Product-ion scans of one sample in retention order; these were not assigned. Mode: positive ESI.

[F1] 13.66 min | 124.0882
"83.0583","1"
"106.0660","1"
"124.0889","100"

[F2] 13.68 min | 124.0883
"83.0607","5"
"108.0465","2"
"116.9736","2"
"124.0885","100"

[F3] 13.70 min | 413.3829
"97.1102","10"
"109.0666","25"
"115.0862","10"
"149.1290","6"
"159.1209","12"
"163.1527","10"
"202.8828","9"
"205.0820","7"
"226.9590","11"
"255.2196","9"
"259.9776","12"
"265.1047","11"
"287.2541","10"
"316.2726","10"
"320.2662","6"
"328.3080","7"
"347.0577","7"
"391.7652","8"
"395.3828","6"
"411.2374","13"
"411.4727","7"
"413.3833","100"

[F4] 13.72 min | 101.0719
"98.4678","3"
"101.0710","100"

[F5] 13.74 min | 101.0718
"100.0782","3"
"101.0714","100"

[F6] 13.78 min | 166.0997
"83.0587","12"
"120.0803","10"
"123.0924","13"
"124.0826","9"
"125.0806","12"
"166.1016","100"

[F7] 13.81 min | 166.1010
"124.0885","33"
"125.0836","15"
"126.0762","6"
"148.0882","6"
"166.0994","100"

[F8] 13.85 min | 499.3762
"133.0263","35"
"175.1357","3"
"186.8906","3"
"212.2440","2"
"226.9552","3"
"229.0501","2"
"240.2677","4"
"250.0124","2"
"254.1196","3"
"254.2846","6"
"255.2708","2"
"366.9909","2"
"408.4730","2"
"457.0004","2"
"464.5205","2"
"496.1749","2"
"496.5652","5"
"496.6525","2"
"496.8763","2"
"497.3819","2"
"497.4176","2"
"499.3769","100"

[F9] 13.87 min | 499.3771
"124.0412","2"
"133.0267","21"
"184.8935","2"
"220.0715","3"
"222.8859","2"
"246.2301","4"
"254.2870","2"
"257.3137","1"
"282.3231","2"
"284.8246","2"
"364.8972","1"
"411.3174","3"
"412.3162","1"
"465.4917","2"
"491.8835","2"
"495.7858","1"
"496.4463","2"
"496.5829","3"
"496.9799","2"
"497.0099","1"
"499.3760","100"

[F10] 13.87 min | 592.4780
"126.0951","2"
"174.0920","3"
"175.0943","2"
"188.1038","3"
"195.1000","2"
"202.1259","17"
"216.1400","3"
"217.1463","3"
"296.1277","2"
"480.3813","3"
"529.3329","2"
"548.4096","6"
"549.4166","5"
"576.4439","27"
"577.4515","8"
"589.3987","6"
"589.4970","3"
"589.5701","2"
"590.3639","3"
"590.4166","3"
"590.4803","12"
"592.4765","100"

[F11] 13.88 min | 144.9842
"85.0378","3"
"121.9663","76"
"121.9927","4"
"122.9663","6"
"123.9677","11"
"124.0084","3"
"131.9641","17"
"144.9848","100"

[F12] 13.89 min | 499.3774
"100.0805","3"
"119.0094","2"
"133.0246","20"
"134.0300","4"
"152.0394","3"
"158.9669","2"
"165.1310","3"
"213.0438","2"
"216.9273","3"
"226.9471","4"
"227.0287","2"
"339.2279","3"
"352.9014","2"
"362.9312","2"
"411.3323","5"
"452.3182","3"
"456.0177","3"
"496.5709","5"
"497.2321","2"
"497.3109","3"
"497.5450","8"
"499.3751","100"

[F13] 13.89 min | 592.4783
"188.1059","4"
"189.1182","3"
"202.1256","12"
"204.0207","2"
"217.1488","3"
"225.0602","2"
"310.1611","3"
"310.3192","3"
"532.4214","3"
"533.4246","3"
"548.4185","8"
"550.4254","2"
"559.4442","2"
"564.4397","3"
"576.3663","3"
"576.4468","31"
"577.4474","9"
"578.4428","4"
"589.4087","3"
"589.5574","3"
"590.4764","12"
"592.4781","100"

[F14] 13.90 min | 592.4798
"164.0989","2"
"188.1104","4"
"202.1264","11"
"203.1302","2"
"217.1534","3"
"226.1000","2"
"227.0340","3"
"296.1314","1"
"362.3166","2"
"484.8688","2"
"492.5602","2"
"532.4096","2"
"548.4108","5"
"563.1258","2"
"564.4442","2"
"576.4396","17"
"577.4562","4"
"578.4417","2"
"589.3928","3"
"589.5533","1"
"590.4730","9"
"592.4780","100"

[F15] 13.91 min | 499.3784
"119.0073","12"
"133.0240","30"
"134.1022","3"
"135.0078","3"
"151.0298","2"
"158.9631","4"
"160.0387","3"
"171.0197","5"
"184.8916","3"
"294.9219","2"
"351.0640","4"
"382.8645","3"
"412.3372","3"
"430.0555","5"
"481.3918","4"
"496.4723","2"
"496.5416","7"
"496.5819","7"
"497.2066","3"
"497.2592","3"
"497.5492","7"
"499.3784","100"

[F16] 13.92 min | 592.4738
"80.9196","2"
"202.1267","6"
"216.1486","3"
"217.1515","3"
"254.0833","1"
"284.1192","2"
"294.1175","2"
"296.1368","2"
"326.1816","2"
"532.4221","2"
"548.4100","5"
"549.4279","4"
"563.4293","4"
"576.3542","2"
"576.3878","2"
"576.4456","21"
"577.4457","10"
"578.4541","3"
"589.5396","2"
"590.4633","3"
"590.6207","2"
"592.4772","100"

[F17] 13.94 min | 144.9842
"85.0397","3"
"86.0953","4"
"116.9728","3"
"121.9317","3"
"121.9676","100"
"123.9688","14"
"131.9631","16"
"144.9849","85"

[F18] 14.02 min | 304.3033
"85.1034","9"
"90.9754","5"
"91.0552","24"
"98.0995","8"
"104.0068","7"
"109.0624","10"
"168.0394","8"
"175.0402","13"
"212.2457","18"
"213.2478","15"
"215.8606","9"
"245.0795","9"
"270.9053","9"
"302.3066","26"
"304.3070","100"

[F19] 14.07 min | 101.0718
"100.0752","11"
"101.0715","100"

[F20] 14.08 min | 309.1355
"80.9496","11"
"135.0063","9"
"139.9913","12"
"174.0411","5"
"175.0375","21"
"176.0652","10"
"184.9801","12"
"188.8661","17"
"193.0436","12"
"230.1214","7"
"239.0773","10"
"240.8792","9"
"242.0011","10"
"265.2508","9"
"291.1771","11"
"309.1367","100"

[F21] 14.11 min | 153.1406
"96.0828","6"
"113.1080","7"
"153.1414","100"

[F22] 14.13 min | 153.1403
"111.0904","5"
"124.0748","4"
"153.1411","100"

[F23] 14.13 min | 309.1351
"101.0730","9"
"124.0840","6"
"175.0350","9"
"268.0641","6"
"307.1154","7"
"307.1863","5"
"309.1367","100"

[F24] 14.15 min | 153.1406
"95.0601","5"
"125.1061","10"
"126.0695","9"
"153.1412","100"

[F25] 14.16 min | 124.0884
"84.0623","1"
"124.0881","100"

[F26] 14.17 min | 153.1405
"109.0763","4"
"110.0699","8"
"112.1110","5"
"124.0913","8"
"136.0911","6"
"148.8539","12"
"153.1414","100"

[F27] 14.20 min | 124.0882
"83.0604","1"
"92.0390","2"
"117.9597","1"
"124.0889","100"

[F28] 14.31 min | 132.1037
"86.0960","95"
"87.1003","7"
"100.0098","8"
"115.9577","3"
"132.1040","100"

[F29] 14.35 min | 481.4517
"141.1319","4"
"178.1469","5"
"254.0508","3"
"257.2699","3"
"283.2225","3"
"285.1361","2"
"297.0905","3"
"300.9801","3"
"312.0214","4"
"316.8492","4"
"322.1780","3"
"343.2170","2"
"348.3592","3"
"367.3098","2"
"423.3836","3"
"425.7769","5"
"439.3428","3"
"454.0112","3"
"478.4839","4"
"479.1139","4"
"479.3235","6"
"481.4547","100"

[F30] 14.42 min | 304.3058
"80.9465","9"
"90.9788","5"
"168.0434","11"
"176.0453","6"
"177.0499","5"
"181.0748","8"
"191.1233","6"
"212.2409","13"
"235.8993","11"
"237.1044","12"
"261.8935","9"
"294.8089","12"
"302.3109","13"
"304.3021","100"

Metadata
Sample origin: Mus musculus
Mass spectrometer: maXis
Preparation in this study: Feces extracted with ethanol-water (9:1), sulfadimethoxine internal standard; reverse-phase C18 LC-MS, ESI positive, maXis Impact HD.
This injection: treatment: normal chow diet; material: feces; extract: ethanol-water (9:1); health: obese, CD8KO; method: reverse phase C18, ESI positive, maXis Impact HD; strain: C57Bl/6; time: 6 months; antibiotics: none; genotype: Cd8a knockout
Title: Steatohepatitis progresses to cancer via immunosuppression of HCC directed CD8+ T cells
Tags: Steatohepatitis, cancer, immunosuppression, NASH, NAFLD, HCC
